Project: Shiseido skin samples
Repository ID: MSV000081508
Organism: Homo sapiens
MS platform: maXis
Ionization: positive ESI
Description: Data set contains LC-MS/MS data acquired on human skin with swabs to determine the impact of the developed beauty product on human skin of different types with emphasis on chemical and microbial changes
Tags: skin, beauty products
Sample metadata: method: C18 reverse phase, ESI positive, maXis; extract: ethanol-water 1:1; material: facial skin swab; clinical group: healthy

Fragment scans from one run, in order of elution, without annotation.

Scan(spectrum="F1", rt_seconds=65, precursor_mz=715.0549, peaks={374.8247: 218, 392.8302: 398, 410.8480: 235, 428.8485: 426, 446.8663: 280, 464.8776: 279, 466.9606: 380, 580.9581: 999, 581.9572: 321, 582.9510: 244})

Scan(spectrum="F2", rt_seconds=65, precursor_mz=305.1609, peaks={191.0614: 77, 207.0603: 88, 211.0604: 49, 222.9292: 74, 237.0712: 52, 279.0713: 60, 280.9292: 60, 285.0251: 76, 286.9990: 58, 305.1572: 999})

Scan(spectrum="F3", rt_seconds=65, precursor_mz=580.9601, peaks={368.8873: 426, 374.8267: 493, 392.8312: 501, 410.8463: 336, 427.0259: 299, 428.8496: 780, 446.8648: 830, 484.9675: 558, 562.9426: 399, 580.9551: 999})

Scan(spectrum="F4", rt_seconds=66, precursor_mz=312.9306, peaks={205.1068: 163, 258.8959: 154, 276.9068: 610, 293.0927: 146, 293.1578: 154, 294.9154: 501, 295.8946: 209, 295.9273: 156, 305.9074: 131, 312.9297: 999})

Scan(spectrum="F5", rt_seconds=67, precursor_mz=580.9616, peaks={374.8194: 276, 392.8312: 323, 428.8594: 411, 429.8518: 263, 430.8466: 318, 446.8641: 340, 464.8716: 329, 466.9494: 332, 562.9485: 661, 580.9606: 999})

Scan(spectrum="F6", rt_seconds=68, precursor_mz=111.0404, peaks={74.9738: 455, 88.0222: 112, 91.0318: 97, 100.0326: 999, 109.0456: 768})

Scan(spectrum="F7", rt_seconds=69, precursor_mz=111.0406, peaks={88.0239: 261, 97.0311: 999, 108.0181: 325})

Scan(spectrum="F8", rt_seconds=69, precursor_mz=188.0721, peaks={116.0013: 345, 132.9020: 300, 134.9419: 433, 136.9756: 345, 143.9984: 802, 146.0605: 448, 152.9504: 451, 152.9750: 300, 168.9771: 245, 170.9639: 999})

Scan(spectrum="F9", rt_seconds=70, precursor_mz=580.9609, peaks={232.9373: 570, 376.8230: 578, 410.8410: 986, 428.8466: 757, 446.8765: 697, 464.8673: 999, 482.8840: 565, 484.9774: 536, 502.9857: 672, 562.9480: 727})

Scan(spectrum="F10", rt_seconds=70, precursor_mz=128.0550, peaks={92.9476: 170, 96.0358: 289, 103.9782: 229, 105.0401: 999, 110.0112: 120, 110.9580: 162, 114.0438: 785, 116.0054: 135, 117.0489: 366, 118.0054: 185})

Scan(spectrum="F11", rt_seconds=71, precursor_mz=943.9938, peaks={496.3761: 51, 591.9045: 122, 669.6700: 60, 706.6697: 73, 730.8931: 44, 742.2638: 111, 794.0016: 92, 839.2955: 73, 941.0029: 183, 944.0003: 999})

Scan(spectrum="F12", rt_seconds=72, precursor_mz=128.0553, peaks={87.0300: 132, 96.0339: 128, 105.0400: 981, 106.0203: 129, 110.0653: 88, 114.0449: 999, 115.0059: 439, 119.9317: 143, 126.0591: 400, 128.0553: 111})

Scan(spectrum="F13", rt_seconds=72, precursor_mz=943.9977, peaks={432.9270: 46, 547.8059: 69, 556.8288: 57, 622.7038: 30, 660.7827: 21, 699.1766: 32, 746.3937: 54, 748.6900: 63, 941.4580: 46, 943.9910: 999})

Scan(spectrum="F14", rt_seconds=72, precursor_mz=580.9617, peaks={332.8666: 390, 350.8680: 326, 368.8806: 520, 407.0062: 344, 410.8483: 482, 424.8535: 326, 446.8629: 999, 467.9587: 433, 484.9737: 324, 580.9601: 604})

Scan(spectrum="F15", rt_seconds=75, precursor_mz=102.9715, peaks={84.9598: 999, 84.9766: 161, 86.9952: 146, 97.0268: 143, 98.1111: 40})

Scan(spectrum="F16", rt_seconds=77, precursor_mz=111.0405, peaks={80.4244: 30, 81.5242: 66, 88.0217: 283, 90.5259: 999, 97.0287: 186, 98.5097: 226, 99.0151: 352, 99.5336: 523, 107.5223: 154, 108.5395: 150})

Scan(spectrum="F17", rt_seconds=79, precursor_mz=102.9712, peaks={84.9616: 999, 88.0231: 465, 97.0280: 418, 102.9683: 620})

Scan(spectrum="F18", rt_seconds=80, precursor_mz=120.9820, peaks={79.0187: 12, 84.9603: 999, 84.9874: 45, 85.0109: 15, 102.9700: 276, 102.9937: 13, 112.9674: 44, 120.9809: 195})

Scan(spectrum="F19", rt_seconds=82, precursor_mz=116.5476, peaks={105.0408: 999, 114.0459: 383})

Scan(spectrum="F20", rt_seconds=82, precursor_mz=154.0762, peaks={105.0398: 346, 115.0052: 229, 117.9363: 272, 118.0839: 293, 125.0028: 692, 132.0422: 999, 133.0539: 410, 134.0596: 424, 145.0314: 501, 151.0291: 515})

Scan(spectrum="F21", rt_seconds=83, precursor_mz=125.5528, peaks={84.9603: 999, 88.9367: 234, 89.9640: 282, 97.0082: 291, 99.0050: 291, 100.9951: 217, 102.9714: 254, 105.0387: 325, 106.9953: 358, 114.0404: 296})

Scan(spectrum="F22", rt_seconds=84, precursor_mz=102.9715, peaks={79.0213: 262, 84.9593: 999, 88.0261: 256, 90.0205: 258, 91.0267: 267, 97.0296: 227, 97.9890: 141, 102.9691: 492})

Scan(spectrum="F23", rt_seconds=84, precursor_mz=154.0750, peaks={102.0622: 357, 115.0086: 271, 125.0029: 805, 132.0005: 275, 132.0428: 892, 134.0623: 534, 135.9386: 337, 142.9643: 370, 144.0241: 999, 151.0356: 579})

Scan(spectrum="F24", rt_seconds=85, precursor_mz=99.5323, peaks={97.0299: 376, 99.5326: 999})

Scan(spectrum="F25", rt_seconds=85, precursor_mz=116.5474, peaks={105.0402: 999, 114.0433: 185, 115.0047: 158})

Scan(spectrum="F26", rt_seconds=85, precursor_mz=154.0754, peaks={96.0367: 509, 105.0395: 999, 113.0345: 664, 115.0055: 500, 132.0442: 564, 133.9794: 799, 134.9600: 490, 137.0101: 370, 141.0491: 939, 145.0217: 664})

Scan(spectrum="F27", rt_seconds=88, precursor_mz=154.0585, peaks={81.0743: 105, 95.0556: 124, 110.0315: 88, 115.9703: 89, 119.0397: 96, 125.0046: 127, 133.9749: 104, 134.0299: 112, 144.0279: 177, 154.0564: 999})

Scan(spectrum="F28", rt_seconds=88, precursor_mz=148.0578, peaks={96.0326: 357, 114.0434: 463, 117.0364: 278, 118.9764: 261, 120.9814: 354, 124.9602: 341, 129.9739: 284, 139.0516: 999, 140.0544: 374, 148.0566: 380})

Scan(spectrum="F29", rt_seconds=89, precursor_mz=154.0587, peaks={97.9601: 111, 115.0080: 87, 116.9954: 78, 121.0343: 142, 124.9801: 86, 125.0053: 251, 131.9777: 78, 133.9792: 103, 141.0488: 92, 154.0582: 999})

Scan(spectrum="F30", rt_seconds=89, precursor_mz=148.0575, peaks={84.9576: 246, 88.9488: 175, 96.0368: 271, 100.9945: 175, 105.0392: 322, 113.0383: 320, 130.0192: 320, 139.0552: 999, 139.1285: 150, 148.0574: 180})

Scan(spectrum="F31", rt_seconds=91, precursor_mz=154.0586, peaks={100.9926: 80, 105.0374: 103, 106.9949: 81, 124.9652: 111, 125.0035: 93, 132.0452: 81, 133.9844: 123, 144.0270: 139, 149.0105: 124, 154.0565: 999})

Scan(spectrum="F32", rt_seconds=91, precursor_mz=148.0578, peaks={84.9598: 134, 103.0467: 66, 103.1419: 144, 124.9740: 315, 126.0434: 999, 130.0496: 310, 130.9636: 199, 139.0509: 734, 140.0508: 315, 148.0557: 178})

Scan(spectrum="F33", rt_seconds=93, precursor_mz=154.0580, peaks={100.9905: 84, 106.9957: 57, 110.0346: 99, 125.0052: 177, 132.0446: 139, 133.9798: 73, 141.0479: 99, 144.0226: 68, 145.9762: 82, 154.0578: 999})

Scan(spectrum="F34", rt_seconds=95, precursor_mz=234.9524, peaks={101.0581: 94, 198.9284: 121, 207.0532: 115, 207.0760: 95, 209.0694: 129, 209.9539: 107, 216.9395: 371, 219.0542: 489, 223.0820: 96, 234.9542: 999})

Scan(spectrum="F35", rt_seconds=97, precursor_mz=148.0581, peaks={88.9538: 303, 108.9643: 428, 114.0443: 999, 117.0372: 485, 126.0424: 464, 128.0233: 371, 130.0086: 735, 135.0493: 389, 139.0529: 589, 148.0554: 285})

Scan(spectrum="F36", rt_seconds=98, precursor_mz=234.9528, peaks={183.9339: 135, 191.0552: 233, 198.9322: 157, 201.9437: 105, 209.0707: 89, 209.9487: 109, 219.0522: 352, 225.0676: 91, 227.0717: 122, 234.9530: 999})

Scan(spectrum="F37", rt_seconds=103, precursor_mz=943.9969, peaks={529.8531: 47, 539.7915: 53, 625.1746: 52, 634.3803: 78, 663.1288: 82, 737.0604: 105, 766.6580: 60, 880.6566: 78, 941.4992: 58, 943.9870: 999})

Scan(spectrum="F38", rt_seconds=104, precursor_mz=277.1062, peaks={194.9080: 190, 212.9220: 202, 219.0627: 105, 224.8976: 108, 230.9274: 138, 231.9322: 110, 234.9520: 114, 248.9393: 108, 266.9514: 111, 277.1067: 999})

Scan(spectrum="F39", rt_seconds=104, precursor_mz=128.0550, peaks={96.0303: 336, 99.0041: 803, 105.0165: 518, 105.0372: 999, 115.0092: 943, 124.0179: 369})

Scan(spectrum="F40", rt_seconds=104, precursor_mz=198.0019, peaks={132.8995: 146, 152.9560: 193, 156.9721: 177, 174.9727: 400, 176.0184: 112, 178.9755: 270, 180.0989: 128, 184.9398: 246, 192.9863: 171, 198.0002: 999})

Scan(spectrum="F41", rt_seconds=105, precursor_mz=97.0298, peaks={78.9977: 999})

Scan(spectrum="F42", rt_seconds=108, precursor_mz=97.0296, peaks={83.1642: 999})

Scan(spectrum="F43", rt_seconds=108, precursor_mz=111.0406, peaks={88.0250: 999, 97.0241: 95, 99.0151: 259, 109.0378: 382})

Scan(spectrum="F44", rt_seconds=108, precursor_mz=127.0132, peaks={96.0353: 329, 99.0026: 453, 105.0403: 500, 107.9745: 401, 109.0028: 641, 110.9705: 158, 114.0442: 999, 116.0414: 256, 117.0162: 786})

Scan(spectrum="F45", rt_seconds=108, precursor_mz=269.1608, peaks={89.0624: 144, 143.0985: 142, 145.0865: 234, 163.0929: 251, 198.9346: 175, 234.9512: 690, 239.1500: 161, 248.9501: 191, 252.9605: 427, 269.1622: 999})

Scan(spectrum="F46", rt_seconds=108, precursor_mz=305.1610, peaks={178.0605: 163, 209.0652: 157, 243.8911: 342, 250.8583: 183, 251.0822: 238, 267.9586: 194, 288.9323: 194, 289.1961: 205, 303.0862: 220, 305.1609: 999})

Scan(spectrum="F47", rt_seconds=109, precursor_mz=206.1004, peaks={139.0515: 999, 148.0569: 176, 164.9603: 145, 166.0307: 136, 170.9613: 167, 173.9730: 130, 184.9618: 136, 186.9704: 141, 188.9689: 327, 206.0972: 217})

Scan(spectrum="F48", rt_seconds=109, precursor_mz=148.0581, peaks={84.9586: 93, 87.0273: 96, 106.9625: 78, 114.0464: 125, 117.0396: 189, 126.0455: 237, 130.0130: 121, 133.0158: 127, 139.0529: 999, 148.0554: 335})

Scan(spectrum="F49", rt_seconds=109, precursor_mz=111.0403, peaks={79.0203: 340, 87.0048: 366, 88.0227: 530, 97.0301: 86, 99.0118: 999, 100.0306: 504, 109.0396: 353, 111.0395: 439})

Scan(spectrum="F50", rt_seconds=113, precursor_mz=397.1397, peaks={219.0550: 79, 237.0667: 55, 263.0828: 138, 288.9026: 55, 307.1068: 140, 308.1743: 59, 341.8382: 58, 351.1303: 999, 352.1379: 93, 384.8491: 86})

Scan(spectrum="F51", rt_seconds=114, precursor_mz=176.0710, peaks={104.0300: 56, 125.0380: 83, 132.9902: 79, 133.0347: 59, 142.9922: 64, 143.0153: 54, 154.0561: 211, 165.9749: 58, 172.9656: 61, 176.0709: 999})

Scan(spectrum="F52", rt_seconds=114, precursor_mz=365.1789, peaks={112.1160: 86, 222.9646: 67, 250.9787: 63, 277.1322: 68, 280.9349: 64, 300.2129: 60, 327.8737: 64, 331.3572: 76, 337.2138: 69, 365.1794: 999})

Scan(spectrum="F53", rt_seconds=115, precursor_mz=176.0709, peaks={142.9868: 51, 144.0259: 40, 152.9514: 43, 154.0567: 98, 154.8251: 32, 156.9719: 36, 158.0063: 32, 159.9672: 43, 166.9880: 32, 176.0705: 999})

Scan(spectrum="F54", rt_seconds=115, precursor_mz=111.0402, peaks={79.0157: 34, 88.2131: 23, 90.5254: 999, 99.5301: 772, 100.6592: 61})

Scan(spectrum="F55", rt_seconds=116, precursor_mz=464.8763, peaks={314.8542: 334, 368.8908: 396, 392.8282: 438, 410.8367: 303, 428.8663: 249, 430.8474: 206, 446.8574: 780, 447.8535: 248, 456.5034: 215, 464.8748: 999})

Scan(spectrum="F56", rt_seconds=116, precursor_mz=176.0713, peaks={106.9907: 28, 125.0001: 34, 132.0474: 31, 138.9637: 54, 141.0409: 29, 145.0492: 27, 154.0547: 96, 156.9625: 43, 157.9971: 35, 176.0709: 999})

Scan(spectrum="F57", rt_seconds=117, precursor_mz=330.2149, peaks={107.0730: 145, 133.0863: 309, 258.8989: 164, 272.1070: 147, 276.9067: 230, 294.9160: 223, 295.9184: 218, 303.8696: 123, 313.1836: 999, 314.1932: 274})

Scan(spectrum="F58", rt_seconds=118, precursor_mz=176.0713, peaks={89.0615: 29, 123.0396: 36, 132.0421: 100, 154.0583: 232, 156.9777: 35, 158.0040: 59, 158.9735: 34, 159.9810: 34, 163.0270: 27, 176.0711: 999})

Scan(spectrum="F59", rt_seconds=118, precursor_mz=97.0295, peaks={78.9976: 999})

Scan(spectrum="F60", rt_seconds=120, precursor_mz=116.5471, peaks={87.0274: 742, 88.0763: 788, 99.9896: 770, 105.0428: 999, 115.0085: 623})
